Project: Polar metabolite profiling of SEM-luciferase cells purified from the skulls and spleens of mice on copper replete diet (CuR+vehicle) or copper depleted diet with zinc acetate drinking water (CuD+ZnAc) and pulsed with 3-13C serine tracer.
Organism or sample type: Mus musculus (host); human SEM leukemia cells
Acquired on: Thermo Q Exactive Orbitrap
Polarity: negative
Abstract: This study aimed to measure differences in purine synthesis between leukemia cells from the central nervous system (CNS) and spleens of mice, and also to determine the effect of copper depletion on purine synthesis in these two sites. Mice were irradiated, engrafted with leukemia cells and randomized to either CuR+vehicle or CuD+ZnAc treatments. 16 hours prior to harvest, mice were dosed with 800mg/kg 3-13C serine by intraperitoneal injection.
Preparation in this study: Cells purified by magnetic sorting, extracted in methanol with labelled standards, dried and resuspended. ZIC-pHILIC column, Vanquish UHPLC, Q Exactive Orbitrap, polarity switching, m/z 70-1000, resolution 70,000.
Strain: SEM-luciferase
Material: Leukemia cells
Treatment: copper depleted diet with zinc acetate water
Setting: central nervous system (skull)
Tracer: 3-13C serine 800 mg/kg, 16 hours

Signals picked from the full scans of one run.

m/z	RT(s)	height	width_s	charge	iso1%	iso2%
201.041	380	3.4e6	42	-	-	-
245.045	380	3.0e6	16	-	-	-
169.015	380	1.8e6	21	-	-	-
376.079	380	9.4e5	13	-	-	-
164.990	380	7.9e5	44	-	-	-
215.020	380	5.9e5	18	-	-	-
341.173	380	5.5e5	15	-	-	-
547.113	380	5.3e5	17	-	-	-
207.031	380	5.2e5	30	-	-	-
253.034	380	4.2e5	18	-	-	-
415.010	380	4.1e5	26	-	-	-
125.900	380	4.0e5	24	-	-	-
265.074	380	4.0e5	6	-	-	-
193.012	380	3.5e5	14	-	-	-
383.124	380	3.3e5	9	-	-	-
421.117	380	2.8e5	7	-	-	-
847.596	380	2.7e5	8	-	-	-
255.234	381	4.2e6	70	-	-	-
212.024	381	1.3e6	13	-	-	-
530.122	381	1.2e6	15	-	-	-
212.076	381	8.1e5	59	-	-	-
199.026	381	5.0e5	36	-	-	-
197.997	381	4.5e5	14	-	-	-
241.036	381	4.2e5	18	-	-	-
171.103	381	3.6e5	32	-	-	-
222.983	381	3.3e5	36	-	-	-
112.017	381	2.8e5	14	-	-	-
460.902	382	7.5e5	19	-	-	-
593.120	382	6.8e5	11	-	-	-
381.991	382	4.5e5	21	-	-	-
259.005	382	4.0e5	11	-	-	-
135.987	382	3.2e5	62	-	-	-
183.988	382	3.2e5	28	-	-	-
347.027	383	7.1e5	28	-	-	-
820.576	383	6.6e5	53	-	-	-
269.213	383	5.4e5	69	-	-	-
474.088	383	5.0e5	17	-	-	-
846.593	383	5.0e5	36	-	-	-
435.097	383	3.2e5	14	-	-	-
143.072	383	2.9e5	33	-	-	-
319.021	383	2.5e5	22	-	-	-
156.002	383	2.4e5	22	-	-	-
378.136	384	9.2e5	16	-	-	-
225.041	384	6.6e5	28	-	-	-
125.900	384	4.9e5	7	-	-	-
159.078	384	2.8e5	7	-	-	-
223.026	384	2.5e5	10	-	-	-
249.026	384	2.4e5	8	-	-	-
202.045	384	2.1e5	16	-	-	-
283.265	386	2.3e6	72	1	25	-
135.945	386	1.7e6	64	-	-	-
146.083	386	8.2e5	25	-	-	-
220.120	386	5.6e5	17	-	-	-
235.047	386	5.5e5	17	-	-	-
287.965	386	3.3e5	14	-	-	-
219.969	386	3.2e5	26	-	-	-
142.981	386	2.5e5	17	-	-	-
195.030	386	2.1e5	14	-	-	-
157.124	387	1.1e6	70	-	-	-
340.205	387	1.1e6	68	-	-	-
170.994	387	9.8e5	16	-	-	-
222.099	387	9.0e5	16	-	-	-
226.040	387	7.5e5	21	-	-	-
575.109	387	5.5e5	16	-	-	-
281.249	387	4.3e5	59	-	-	-
556.073	387	3.0e5	18	-	-	-
112.041	387	2.5e5	30	-	-	-
243.180	387	2.1e5	18	-	-	-
369.100	388	8.8e5	17	-	-	-
401.059	388	6.4e5	47	-	-	-
283.069	388	5.0e5	11	-	-	-
505.066	388	4.4e5	17	-	-	-
251.078	388	3.9e5	41	-	-	-
155.036	388	3.0e5	20	-	-	-
196.062	389	6.4e5	16	-	-	-
217.036	389	6.1e5	40	-	-	-
125.900	389	5.4e5	15	-	-	-
207.013	389	4.7e5	51	-	-	-
244.008	389	3.9e5	18	-	-	-
523.076	389	3.9e5	26	-	-	-
205.073	389	3.2e5	11	-	-	-
257.971	389	2.6e5	8	-	-	-
123.015	389	2.4e5	20	-	-	-
106.041	390	1.7e6	7	-	-	-
183.013	390	4.1e5	62	-	-	-
173.046	390	3.4e5	33	-	-	-
398.958	390	2.8e5	21	-	-	-
954.337	390	2.8e5	17	-	-	-
257.031	391	7.9e5	21	-	-	-
163.062	391	6.9e5	65	-	-	-
848.608	391	5.8e5	54	1	39	-
451.092	391	4.4e5	17	-	-	-
196.029	391	3.7e5	30	-	-	-
821.579	391	3.4e5	25	-	-	-
847.596	391	2.4e5	8	-	-	-
135.046	392	1.1e6	51	-	-	-
85.005	392	7.7e5	45	-	-	-
291.009	392	6.9e5	16	-	-	-
299.881	392	4.6e5	37	-	-	-
351.142	392	4.4e5	14	-	-	-
